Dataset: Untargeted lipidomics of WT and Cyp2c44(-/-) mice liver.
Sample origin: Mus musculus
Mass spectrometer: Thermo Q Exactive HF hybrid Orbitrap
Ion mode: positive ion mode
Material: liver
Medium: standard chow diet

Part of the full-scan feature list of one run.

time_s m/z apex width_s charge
344 642.376 2.2e6 3 -
344 440.373 1.9e6 7 1
344 616.361 1.8e6 9 1
344 526.431 1.6e6 8 -
344 704.451 1.5e6 5 -
344 502.326 1.4e6 9 1
344 534.295 1.1e6 3 -
345 518.321 1.0e7 3 1
345 508.447 6.9e6 4 1
345 570.354 5.6e6 3 1
345 680.391 4.8e6 3 -
345 688.418 4.3e6 3 -
345 502.291 4.2e6 3 -
345 558.353 3.4e6 3 -
345 356.353 3.1e6 4 -
345 666.435 2.9e6 5 -
345 528.342 2.9e6 3 -
345 581.362 2.6e6 3 -
345 420.332 2.3e6 3 1
345 580.326 2.2e6 8 1
345 397.184 2.1e6 5 -
345 956.512 2.1e6 3 -
345 648.389 2.1e6 7 1
345 346.332 1.9e6 4 -
345 634.410 1.9e6 4 -
345 490.389 1.8e6 3 -
345 892.534 1.7e6 3 1
345 341.157 1.7e6 5 -
345 353.157 1.7e6 5 -
345 464.422 1.6e6 4 -
345 656.391 1.4e6 3 -
345 507.366 1.4e6 5 -
345 339.142 1.4e6 4 -
345 411.199 1.4e6 5 -
345 399.200 1.4e6 5 -
345 295.116 1.4e6 4 -
345 744.445 1.4e6 5 -
345 722.463 1.3e6 6 1
345 300.290 1.3e6 6 -
345 413.178 1.2e6 4 -
345 355.173 1.2e6 4 -
345 381.189 1.2e6 5 -
345 670.371 1.2e6 3 -
345 924.523 1.2e6 3 -
345 908.526 1.2e6 4 -
345 441.210 1.2e6 5 -
345 217.018 1.2e6 4 -
345 369.152 1.1e6 4 -
345 302.306 1.1e6 7 -
345 385.184 1.1e6 4 -
345 425.215 1.0e6 4 -
345 471.220 1.0e6 4 -
345 367.173 9.8e5 4 -
346 401.266 9.8e6 4 -
346 658.410 6.4e6 4 1
346 636.406 6.4e6 4 -
346 427.282 3.8e6 4 -
346 704.488 3.2e6 4 1
346 536.371 3.1e6 5 1
346 320.259 2.5e6 4 -
346 566.346 2.2e6 4 -
346 662.404 1.8e6 8 1
346 468.405 1.6e6 5 -
346 506.361 1.5e6 7 -
346 682.432 1.4e6 3 -
346 732.446 1.3e6 4 -
346 203.224 1.3e6 11 -
346 349.272 1.2e6 4 -
346 676.419 1.2e6 4 -
346 704.415 1.1e6 3 -
346 476.395 2.1e6 4 1
346 574.405 1.6e6 4 -
346 437.362 1.5e6 15 -
346 418.244 1.2e6 48 -
347 377.266 8.0e6 4 1
347 549.339 1.4e6 4 -
347 434.273 1.1e6 7 -
347 315.253 1.0e6 4 -
348 468.308 6.3e6 6 -
348 420.383 2.9e6 4 1
348 458.384 2.0e6 16 1
348 544.384 1.7e6 4 -
348 337.274 1.4e6 5 -
349 618.362 8.2e6 5 1
349 583.324 7.8e6 5 1
349 372.311 4.2e6 5 1
349 355.284 2.9e6 5 -
349 482.420 2.3e6 7 1
349 563.266 2.1e6 5 1
349 263.237 1.4e6 4 -
349 538.387 1.2e6 7 -
349 397.367 9.9e5 4 -
350 604.362 3.3e6 5 -
350 362.217 2.5e6 60 -
350 376.233 1.4e6 59 -
350 409.368 1.3e6 7 -
350 320.207 1.0e6 53 -
351 814.525 3.4e6 6 1
351 442.389 3.3e6 7 1
351 313.274 2.4e6 11 -
351 382.368 1.4e6 6 -
351 330.300 1.2e6 28 -
351 530.441 1.2e6 28 -
351 606.342 1.0e6 6 -
352 356.352 2.2e6 6 -
352 321.240 2.1e6 7 -
352 339.326 2.1e6 6 -
352 456.332 1.8e6 8 -
352 425.363 1.5e6 7 -
353 636.426 9.0e6 5 1
353 682.407 8.8e6 4 -
353 452.421 5.0e6 4 1
353 658.407 4.7e6 4 1
353 546.332 3.8e6 4 -
353 518.321 3.8e6 3 -
353 312.363 2.9e6 4 -
353 386.363 2.2e6 4 -
353 616.361 1.4e6 4 -
353 664.420 1.4e6 6 -
353 892.533 1.4e6 3 -
353 716.450 1.1e6 7 -
353 684.422 1.1e6 6 -
353 484.399 1.0e6 24 -
354 456.405 1.0e7 12 1
354 558.354 1.0e7 3 1
354 748.478 9.3e6 6 1
354 440.314 7.5e6 5 1
354 427.282 6.6e6 3 -
354 770.460 5.5e6 4 1
354 328.321 5.2e6 4 1
354 556.398 4.9e6 4 -
354 578.380 4.6e6 3 -
354 491.371 4.5e6 5 1
354 439.378 3.6e6 13 1
354 461.288 3.0e6 4 -
354 339.142 2.6e6 4 -
354 477.334 2.5e6 4 -
354 476.316 2.5e6 3 -
354 574.387 2.1e6 4 1
354 462.293 1.9e6 3 -
354 517.386 1.8e6 4 -
354 656.394 1.8e6 3 -
354 694.466 1.7e6 5 -
354 441.210 1.5e6 4 -
354 692.451 1.5e6 5 1
354 608.393 1.5e6 5 1
354 368.260 1.5e6 3 -
354 535.397 1.5e6 6 -
354 300.254 1.5e6 4 -
354 477.356 1.3e6 6 -
354 526.387 1.2e6 4 -
354 561.414 1.0e6 4 -
354 549.413 9.9e5 4 -
354 325.126 9.8e5 3 -
354 499.251 9.8e5 4 -
355 353.157 2.8e6 4 -
355 397.184 2.6e6 4 -
355 341.158 2.6e6 4 -
355 394.244 2.3e6 3 -
355 295.116 2.2e6 4 -
355 217.018 1.9e6 5 -
355 399.199 1.9e6 4 -
355 455.226 1.8e6 7 -
355 381.189 1.7e6 4 -
355 385.184 1.7e6 4 -
355 411.199 1.6e6 4 -
355 425.215 1.6e6 4 -
355 296.259 1.5e6 5 -
355 369.152 1.4e6 4 -
355 383.168 1.3e6 4 -
355 355.173 1.3e6 4 -
355 297.131 1.3e6 3 -
355 309.131 1.3e6 4 -
355 367.173 1.2e6 4 -
355 457.241 1.2e6 4 -
355 575.430 1.2e6 4 -
355 329.158 1.2e6 4 -
355 415.194 1.2e6 4 -
355 349.272 1.2e6 5 -
355 439.231 1.2e6 4 -
355 630.378 1.1e6 6 -
355 505.387 1.1e6 5 -
355 716.399 1.1e6 9 -
355 443.226 1.1e6 4 -
355 323.147 1.1e6 4 -
355 453.210 1.1e6 4 -
355 395.168 1.0e6 4 -
355 427.194 1.0e6 4 -
355 283.116 1.0e6 3 -
355 463.339 9.9e5 5 -
355 423.199 9.8e5 3 -
356 464.314 8.2e6 5 1
356 358.368 5.6e6 4 1
356 372.311 4.7e6 5 -
356 934.531 3.5e6 32 -
356 386.327 1.7e6 7 -
356 504.405 1.6e6 3 -
356 433.366 1.6e6 3 -
356 203.223 1.1e6 4 -
357 393.373 5.1e6 5 1
